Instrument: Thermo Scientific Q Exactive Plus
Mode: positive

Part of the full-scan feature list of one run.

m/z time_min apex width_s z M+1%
330.300 13.70 5.3e5 5 - -
679.459 13.71 1.7e6 4 1 35
716.515 13.71 1.4e6 8 1 31
657.478 13.71 1.3e6 3 1 45
600.431 13.71 8.8e5 4 - -
453.318 13.71 6.1e5 3 - -
499.372 13.73 1.1e6 6 2 55
556.405 13.73 1.1e6 5 1 23
788.572 13.73 7.7e5 6 1 44
464.313 13.73 5.4e5 4 - -
572.400 13.73 4.9e5 6 2 71
635.433 13.74 3.6e6 4 1 35
613.452 13.74 3.0e6 3 1 35
774.521 13.74 4.7e5 5 1 44
500.360 13.75 7.0e5 3 2 50
550.386 13.75 6.2e5 5 2 51
477.358 13.77 1.3e6 7 2 44
269.247 13.77 7.2e5 3 - -
301.141 13.77 6.1e5 3 - -
279.159 13.78 3.0e6 3 1 14
149.023 13.78 1.8e6 3 - -
478.347 13.78 1.8e6 6 2 53
297.242 13.78 1.8e6 6 1 23
528.374 13.78 8.1e5 5 2 56
319.224 13.78 6.5e5 4 - -
456.334 13.79 3.4e6 3 2 45
214.216 13.79 3.1e6 3 - -
563.355 13.79 6.0e5 4 - -
786.202 13.81 3.4e6 3 1 48
672.452 13.81 3.0e6 5 1 30
672.488 13.81 2.1e6 3 - -
791.157 13.81 1.2e6 3 - -
279.232 13.81 9.1e5 7 - -
653.402 13.81 9.1e5 3 - -
631.420 13.81 8.9e5 5 - -
506.360 13.81 7.4e5 5 2 55
341.230 13.82 2.2e6 3 - -
526.431 13.82 1.9e6 3 1 30
336.274 13.82 1.8e6 3 - -
540.534 13.82 1.5e6 45 - -
